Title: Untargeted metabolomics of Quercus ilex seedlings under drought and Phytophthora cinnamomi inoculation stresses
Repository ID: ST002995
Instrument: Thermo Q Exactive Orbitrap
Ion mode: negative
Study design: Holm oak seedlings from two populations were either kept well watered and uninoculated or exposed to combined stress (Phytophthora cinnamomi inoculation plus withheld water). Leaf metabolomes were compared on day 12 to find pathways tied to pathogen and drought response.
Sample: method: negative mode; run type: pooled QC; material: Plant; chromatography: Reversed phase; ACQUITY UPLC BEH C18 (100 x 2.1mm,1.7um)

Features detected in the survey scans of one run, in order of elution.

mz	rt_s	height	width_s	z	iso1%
266.9188	601	2.2e6	87	-	-
365.1399	601	7.2e5	5	1	17
306.9187	603	6.9e5	237	-	-
447.1431	604	8.0e5	5	-	-
279.1634	604	7.0e5	5	-	-
613.2803	604	1.2e6	3	-	-
419.3012	604	8.5e5	3	-	-
113.5569	604	6.1e5	10	-	-
474.2623	606	2.7e6	3	1	22
365.2304	606	2.0e6	4	1	26
539.3349	606	1.8e6	4	-	-
607.3224	606	1.1e6	3	-	-
433.2185	606	8.7e5	2	-	-
295.2274	606	5.8e5	6	-	-
113.1531	606	4.5e5	8	-	-
471.3476	607	4.2e6	3	1	32
517.3529	607	1.7e6	4	-	-
212.9107	608	2.1e6	91	-	-
131.9442	608	1.9e6	7	1	12
113.0242	608	8.3e5	30	-	-
238.9314	608	6.2e5	238	-	-
647.3278	608	5.9e5	5	-	-
695.2865	609	1.9e6	2	1	30
611.2834	609	1.5e6	2	1	39
549.2833	609	1.2e6	2	-	-
112.9816	611	3.5e6	14	-	-
630.3021	611	1.5e6	3	-	-
102.9319	611	1.1e6	110	-	-
474.2624	612	3.4e6	3	-	-
99.9256	612	1.0e6	84	-	-
116.9208	612	7.7e5	173	-	-
113.1530	612	4.8e5	11	-	-
997.5160	613	6.8e5	5	1	72
323.1682	613	6.3e5	22	-	-
723.3803	614	4.7e6	2	1	38
471.3475	614	1.4e6	3	1	37
791.3679	614	1.2e6	2	1	32
517.3528	614	1.0e6	2	-	-
607.3223	614	7.0e5	2	-	-
132.9424	614	5.4e5	185	-	-
577.2682	615	2.9e6	3	-	-
695.2865	615	1.6e6	2	-	-
645.2573	615	1.2e6	3	-	-
539.3349	615	1.1e6	4	-	-
428.2073	615	8.6e5	3	-	-
277.2168	615	6.3e5	6	-	-
593.2727	616	2.9e6	3	1	28
553.2626	616	2.8e6	5	1	26
279.1633	616	7.3e5	3	-	-
277.1839	616	6.8e5	6	-	-
112.4187	616	6.3e5	7	-	-
299.2588	617	3.3e6	3	-	-
249.1494	617	2.7e6	3	-	-
248.5814	617	8.5e5	33	-	-
367.2461	617	5.5e5	3	-	-
899.4644	617	5.4e5	5	1	56
571.2211	617	5.0e5	3	-	-
478.3898	617	1.8e6	3	1	30
377.1611	617	1.3e6	4	-	-
112.9904	618	2.6e6	5	-	-
112.4194	618	7.9e5	4	-	-
328.1831	618	6.0e5	14	-	-
445.1433	618	5.8e5	14	1	28
455.1418	618	4.9e5	11	-	-
723.3803	619	2.8e6	3	-	-
476.2780	620	1.6e6	2	-	-
461.1589	621	2.4e6	14	1	21
577.2683	621	1.7e6	3	-	-
597.1335	621	6.4e5	12	1	30
279.1633	622	1.6e6	3	-	-
379.1556	622	1.4e6	7	-	-
519.3686	622	1.3e6	4	1	32
587.3561	622	1.1e6	3	-	-
529.1460	622	1.1e6	15	-	-
447.1431	622	5.2e5	7	-	-
629.3150	623	1.2e6	2	-	-
277.1838	623	4.6e5	3	-	-
248.0798	624	3.2e6	36	-	-
593.2727	624	1.7e6	4	1	28
175.0246	624	9.6e5	4	-	-
883.4688	624	8.4e5	3	1	45
699.3803	625	3.9e6	2	-	-
564.3303	625	2.8e6	2	1	34
113.5563	625	1.0e6	26	-	-
767.3679	625	9.8e5	2	-	-
112.8190	625	6.5e5	36	-	-
476.2779	625	2.4e6	5	-	-
131.9442	626	2.0e6	45	-	-
99.9257	626	1.1e6	136	-	-
421.1874	626	9.3e5	3	-	-
431.2200	626	9.2e5	4	-	-
112.9814	627	3.2e6	16	-	-
101.9337	628	4.0e6	203	-	-
132.9233	628	7.4e5	194	-	-
767.4221	628	4.5e5	3	-	-
277.1839	628	4.5e5	3	-	-
487.2910	630	9.4e5	4	1	23
519.3685	630	8.6e5	3	1	29
587.3560	630	5.6e5	3	-	-
699.3803	630	4.4e6	2	1	37
767.3676	630	1.4e6	2	-	-
396.8904	630	4.8e5	190	-	-
374.9057	630	4.6e5	184	-	-
421.2263	631	2.1e6	4	-	-
112.4190	632	1.0e6	17	-	-
407.1870	632	6.4e5	9	1	22
465.2136	632	5.2e5	3	-	-
566.3458	634	4.4e6	2	1	29
634.3334	634	9.8e5	2	-	-
725.3960	634	8.5e5	4	-	-
441.2524	635	2.5e6	3	-	-
608.3179	635	1.2e6	2	-	-
478.2937	635	9.5e5	2	-	-
519.3688	635	7.7e5	4	-	-
452.2781	636	2.0e6	2	-	-
505.3017	636	8.1e5	3	-	-
523.3399	637	4.8e6	2	-	-
591.3277	637	2.1e6	2	-	-
595.2886	637	6.1e5	2	-	-
291.1998	637	5.4e5	5	-	-
563.3432	638	2.2e6	2	1	24
485.2787	638	1.2e6	3	-	-
537.3275	639	1.8e6	5	-	-
463.2912	639	1.1e6	5	1	29
566.3458	640	3.3e6	3	-	-
113.5563	640	8.5e5	15	-	-
529.3045	640	6.4e5	3	-	-
271.2278	641	1.4e6	2	-	-
563.3433	643	1.4e6	3	-	-
523.3397	643	9.9e5	5	-	-
433.2356	643	7.3e5	5	-	-
394.1746	643	5.2e5	8	-	-
327.1902	644	5.2e5	7	-	-
549.2441	646	1.0e6	3	-	-
361.1663	647	1.5e6	4	-	-
429.1538	647	4.9e5	3	-	-
507.2721	651	8.8e5	3	-	-
128.9496	653	9.0e5	176	-	-
455.2500	655	1.2e6	4	1	28
396.2175	656	2.4e6	3	-	-
555.2839	656	2.3e6	3	1	26
353.2153	656	1.9e6	14	1	20
549.2440	656	1.1e6	3	-	-
145.9235	656	5.2e5	47	-	-
403.2638	658	7.8e5	2	-	-
144.9233	659	4.3e6	172	-	-
483.2727	660	2.8e6	3	1	24
131.9442	660	2.1e6	7	-	-
469.2657	660	7.5e5	7	1	25
551.2598	660	4.9e5	3	-	-
78.9589	661	2.1e6	37	-	-
737.5657	662	2.8e6	3	-	-
669.5786	662	2.2e6	3	-	-
755.5241	662	1.1e6	3	-	-
328.9033	662	8.3e5	70	-	-
355.1580	662	6.2e5	3	-	-
112.4190	664	6.5e5	5	-	-
113.5561	664	6.3e5	8	-	-
555.2839	665	2.6e6	4	1	26
131.9442	665	1.9e6	4	-	-
459.3266	666	9.0e5	3	-	-
571.2884	667	2.1e6	4	1	30
581.2993	667	5.1e5	4	-	-
337.2052	668	4.1e6	5	1	16
407.1871	668	7.3e5	8	-	-
405.1925	668	4.5e5	4	-	-
478.2937	669	6.4e5	4	-	-
483.2726	671	1.9e6	4	1	26
367.2308	674	8.3e5	15	-	-
391.2883	674	2.4e6	16	1	22
259.0433	674	4.4e5	139	-	-
581.2996	676	4.7e5	4	-	-
91.0036	677	3.8e6	5	-	-
78.9590	678	2.2e6	18	-	-
459.3267	678	7.5e5	2	-	-
112.9817	681	2.3e6	20	-	-
381.2313	681	1.8e6	5	1	20
577.2756	682	9.9e5	5	1	26
112.4183	683	5.9e5	33	-	-
113.5565	683	6.0e5	19	-	-
505.3323	684	1.3e6	6	-	-
573.3191	684	1.1e6	5	-	-
417.2103	686	5.8e5	20	1	27
425.2577	688	9.0e5	6	1	24
115.9205	689	4.7e6	11	-	-
505.3325	690	6.8e5	3	-	-
459.3266	691	8.3e5	6	1	41
91.0036	692	3.6e6	20	-	-
131.9442	692	1.5e6	16	-	-
453.9260	693	6.4e5	138	1	47
115.9205	695	4.6e6	16	-	-
112.4190	695	5.9e5	7	-	-
113.5567	695	5.8e5	14	-	-
362.9406	696	2.0e6	145	-	-
449.3121	696	9.7e5	5	1	35
489.2774	696	4.7e5	7	-	-
204.0301	699	9.2e5	147	-	-
520.9096	700	4.6e6	144	-	-
588.8972	700	3.2e6	144	-	-
582.8802	700	2.8e6	143	1	14
